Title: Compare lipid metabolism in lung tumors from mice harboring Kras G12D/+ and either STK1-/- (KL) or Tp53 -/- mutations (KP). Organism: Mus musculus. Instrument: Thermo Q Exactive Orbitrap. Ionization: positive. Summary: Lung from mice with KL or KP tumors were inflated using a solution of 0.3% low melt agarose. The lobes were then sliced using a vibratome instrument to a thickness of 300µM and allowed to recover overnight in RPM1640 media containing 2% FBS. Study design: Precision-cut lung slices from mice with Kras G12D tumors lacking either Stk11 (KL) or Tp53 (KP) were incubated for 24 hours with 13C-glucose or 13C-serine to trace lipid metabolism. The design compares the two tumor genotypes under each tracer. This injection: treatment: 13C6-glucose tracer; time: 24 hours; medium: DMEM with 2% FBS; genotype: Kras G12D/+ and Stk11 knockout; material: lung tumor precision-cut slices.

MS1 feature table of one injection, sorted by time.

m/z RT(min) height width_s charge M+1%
295.227 4.93 8.4e5 14 - -
250.178 4.94 2.2e6 8 1 23
516.209 4.96 4.5e6 8 1 26
343.188 4.97 5.5e6 5 1 16
365.170 4.97 6.5e5 5 1 16
311.269 5.01 1.3e6 5 1 18
449.149 5.01 7.6e5 5 1 20
455.348 5.05 1.2e6 7 1 26
477.330 5.05 9.6e5 5 1 26
387.180 5.05 5.8e6 5 1 24
404.207 5.05 1.3e6 5 1 23
409.162 5.05 8.2e5 5 1 29
383.168 5.07 9.9e5 5 1 17
310.235 5.14 1.7e6 6 1 16
257.168 5.16 5.4e6 5 1 14
279.150 5.16 2.3e6 5 1 14
300.199 5.16 7.3e5 5 1 16
491.346 5.19 1.6e6 5 1 24
469.364 5.20 1.9e6 5 1 29
325.285 5.21 5.9e6 5 1 20
263.201 5.21 1.1e6 6 1 20
347.267 5.21 9.5e5 5 1 21
481.400 5.21 8.5e5 5 1 29
384.333 5.21 8.2e5 5 1 19
327.008 5.23 1.8e6 21 1 9
313.237 5.23 1.2e6 7 1 18
382.295 5.23 7.6e5 17 1 24
400.306 5.26 1.9e6 7 1 22
258.207 5.26 1.5e6 5 1 16
280.188 5.26 9.2e5 5 1 14
422.288 5.26 1.0e6 8 1 20
425.374 5.26 8.4e5 5 1 24
256.227 5.28 9.4e5 9 1 17
644.458 5.31 7.1e5 10 1 31
437.374 5.38 8.2e5 9 1 25
285.243 5.39 9.0e5 21 - -
337.105 5.39 6.4e5 6 1 18
271.227 5.42 9.0e5 21 1 18
439.353 5.43 8.7e5 6 1 31
433.332 5.47 2.6e6 5 1 29
702.500 5.48 8.9e5 7 1 35
464.337 5.53 6.6e5 5 1 29
431.316 5.53 1.3e6 5 1 27
453.369 5.56 1.4e6 6 1 29
344.280 5.59 1.8e6 4 1 19
734.526 5.59 8.3e5 6 1 36
413.337 5.59 8.1e5 5 1 24
319.224 5.60 1.4e6 4 1 17
387.193 5.61 4.8e6 5 1 21
690.500 5.61 1.4e6 6 1 34
326.199 5.61 1.3e6 5 1 15
446.241 5.61 7.2e5 3 1 18
381.251 5.62 1.6e6 3 1 17
402.344 5.62 1.3e6 4 1 20
279.232 5.65 5.0e6 8 1 18
646.473 5.65 1.8e6 5 1 29
289.180 5.65 9.4e5 13 1 20
357.311 5.65 6.6e5 9 - -
376.305 5.66 1.3e6 7 1 20
297.242 5.67 2.3e6 8 1 24
311.126 5.67 2.0e6 7 1 14
685.583 5.67 1.5e6 4 1 40
332.279 5.67 3.4e6 7 1 19
270.315 5.67 3.1e6 7 1 21
602.447 5.67 1.9e6 5 1 30
594.160 5.68 1.2e6 5 1 30
337.235 5.68 1.2e6 10 1 24
271.274 5.69 2.7e6 8 1 16
558.421 5.71 2.0e6 6 1 26
253.216 5.73 4.0e6 8 1 19
293.209 5.74 5.3e6 6 1 15
288.253 5.74 2.5e6 8 1 16
371.327 5.74 7.4e5 7 1 24
388.306 5.74 9.8e5 6 1 22
514.395 5.75 2.0e6 6 1 25
321.150 5.75 7.1e5 6 1 18
303.232 5.79 2.8e6 6 1 22
470.369 5.80 1.9e6 6 1 26
343.225 5.80 1.0e6 4 1 32
427.353 5.81 1.9e6 5 1 25
327.078 5.81 1.4e6 6 1 21
434.311 5.84 7.2e5 6 1 24
426.342 5.85 1.7e6 6 1 18
279.195 5.85 6.8e5 10 1 21
355.152 5.86 2.2e6 6 1 14
328.215 5.86 1.9e6 5 1 17
323.267 5.86 1.8e6 6 1 16
352.321 5.88 1.3e6 10 1 24
350.305 5.88 1.2e6 14 1 24
528.411 5.88 8.2e5 9 - -
748.542 5.89 8.2e5 5 1 23
256.144 5.89 8.0e5 5 1 13
616.177 5.90 4.7e6 11 1 37
291.195 5.90 3.0e6 5 1 19
386.326 5.90 1.3e6 21 1 23
382.316 5.90 1.2e6 6 1 18
644.494 5.90 1.2e6 5 1 35
370.295 5.90 1.1e6 6 1 21
408.308 5.90 9.0e5 23 - -
331.188 5.90 8.7e5 4 1 18
